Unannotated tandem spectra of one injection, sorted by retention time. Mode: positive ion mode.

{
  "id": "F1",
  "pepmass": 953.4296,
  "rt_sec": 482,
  "peak_mz": [207.083, 313.285, 384.280, 496.268, 673.296, 674.283, 675.283, 849.370, 918.402, 932.411, 933.409, 948.424, 949.303, 949.431, 950.425, 950.583, 951.422, 953.432],
  "y": [0.040, 0.049, 0.054, 0.040, 0.040, 0.058, 0.052, 0.053, 0.049, 0.058, 0.073, 0.205, 0.048, 1.000, 0.938, 0.050, 0.379, 0.050]
}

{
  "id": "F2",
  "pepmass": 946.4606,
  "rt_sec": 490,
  "peak_mz": [163.149, 359.161, 377.173, 378.172, 411.195, 505.184, 555.234, 577.213, 677.306, 709.330, 892.422, 923.442, 924.452, 925.451, 941.457, 942.459, 943.461, 944.457],
  "y": [0.045, 0.059, 0.046, 0.066, 0.045, 0.047, 0.045, 0.043, 0.048, 0.043, 0.088, 0.041, 0.133, 0.044, 0.192, 1.000, 0.723, 0.288]
}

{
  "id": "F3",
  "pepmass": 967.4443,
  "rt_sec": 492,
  "peak_mz": [359.177, 675.283, 831.325, 862.389, 863.417, 901.421, 902.423, 903.445, 944.421, 945.438, 946.443, 962.440, 963.444, 964.314, 964.441, 965.237, 965.434, 967.437],
  "y": [0.057, 0.047, 0.049, 0.071, 0.047, 0.053, 0.061, 0.051, 0.047, 0.099, 0.050, 0.307, 1.000, 0.059, 0.854, 0.056, 0.344, 0.073]
}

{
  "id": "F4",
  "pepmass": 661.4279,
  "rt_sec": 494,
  "peak_mz": [121.063, 137.056, 161.056, 193.083, 203.104, 259.129, 260.135, 261.110, 273.108, 293.133, 357.211, 359.182, 429.294, 430.302, 529.338, 627.422, 642.319, 661.430],
  "y": [0.067, 0.075, 0.086, 0.175, 0.113, 0.200, 0.073, 0.117, 0.062, 0.085, 0.071, 0.064, 0.290, 0.181, 0.073, 0.066, 0.068, 1.000]
}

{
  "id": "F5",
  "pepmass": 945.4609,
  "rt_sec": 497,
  "peak_mz": [359.156, 377.171, 378.170, 411.198, 421.115, 521.192, 523.205, 602.272, 810.343, 891.426, 892.426, 923.436, 924.448, 940.454, 941.463, 942.462, 943.459, 945.459],
  "y": [0.120, 0.144, 0.123, 0.083, 0.085, 0.082, 0.089, 0.085, 0.081, 0.133, 0.129, 0.185, 0.099, 0.231, 1.000, 0.962, 0.455, 0.091]
}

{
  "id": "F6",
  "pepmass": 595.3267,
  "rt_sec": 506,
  "peak_mz": [421.231, 422.233, 435.254, 447.220, 465.229, 480.245, 507.278, 508.276, 522.300, 523.302, 535.298, 566.280, 567.296, 568.297, 580.303, 595.327],
  "y": [0.186, 0.074, 0.059, 0.046, 0.051, 0.120, 0.114, 0.077, 0.130, 0.171, 0.072, 0.075, 0.182, 0.048, 0.070, 1.000]
}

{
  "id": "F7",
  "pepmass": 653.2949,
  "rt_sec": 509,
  "peak_mz": [475.432, 477.250, 479.245, 492.203, 493.257, 504.243, 505.261, 519.243, 521.253, 563.218, 564.269, 565.244, 566.245, 567.252, 607.246, 651.274, 651.432, 653.300],
  "y": [0.070, 0.053, 0.046, 0.069, 0.055, 0.143, 0.055, 0.086, 0.143, 0.053, 0.061, 1.000, 0.554, 0.101, 0.057, 0.128, 0.051, 0.916]
}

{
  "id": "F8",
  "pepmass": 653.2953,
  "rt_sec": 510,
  "peak_mz": [479.244, 492.216, 503.242, 504.244, 505.219, 505.252, 506.223, 521.254, 522.261, 535.268, 537.241, 538.249, 564.263, 565.243, 566.248, 567.246, 651.414, 653.294],
  "y": [0.035, 0.047, 0.197, 0.050, 0.034, 0.027, 0.038, 0.104, 0.052, 0.029, 0.058, 0.032, 0.046, 1.000, 0.331, 0.089, 0.034, 0.738]
}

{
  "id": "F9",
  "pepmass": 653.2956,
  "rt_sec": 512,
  "peak_mz": [228.086, 479.243, 480.244, 491.214, 492.221, 494.282, 503.247, 504.242, 521.254, 522.283, 552.307, 565.244, 566.245, 567.256, 576.252, 607.246, 651.276, 653.295],
  "y": [0.057, 0.069, 0.066, 0.067, 0.080, 0.062, 0.163, 0.064, 0.084, 0.057, 0.060, 0.850, 0.588, 0.182, 0.062, 0.080, 0.107, 1.000]
}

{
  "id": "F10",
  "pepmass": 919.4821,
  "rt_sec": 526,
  "peak_mz": [534.256, 535.266, 549.243, 565.964, 687.323, 688.334, 789.997, 917.592, 919.471],
  "y": [0.657, 0.671, 0.443, 0.471, 0.529, 0.400, 0.600, 0.357, 1.000]
}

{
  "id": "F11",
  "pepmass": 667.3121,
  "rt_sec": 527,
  "peak_mz": [479.245, 492.216, 494.260, 503.240, 504.244, 505.253, 521.256, 522.260, 547.237, 565.244, 566.182, 566.247, 567.250, 568.250, 593.260, 621.272, 622.277, 667.311],
  "y": [0.037, 0.040, 0.037, 0.141, 0.079, 0.046, 0.098, 0.061, 0.048, 1.000, 0.040, 0.438, 0.140, 0.041, 0.029, 0.031, 0.038, 0.925]
}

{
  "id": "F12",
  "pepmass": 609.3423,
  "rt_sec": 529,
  "peak_mz": [111.120, 209.146, 270.243, 302.245, 353.178, 407.224, 421.240, 422.246, 476.264, 479.246, 507.278, 508.276, 522.304, 524.300, 553.277, 581.314, 582.312, 609.342],
  "y": [0.083, 0.089, 0.076, 0.072, 0.064, 0.081, 0.256, 0.076, 0.068, 0.167, 0.116, 0.087, 0.120, 0.081, 0.180, 0.295, 0.167, 1.000]
}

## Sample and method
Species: Alcyonacea (coral)
Mass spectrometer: maXis 4G
Preparation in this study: Extracts analysed on a maXis 4G Q-TOF mass spectrometer.
Method: maXis 4G, LC-MS/MS
Material: coral extract
Dataset: SIO coral
Repository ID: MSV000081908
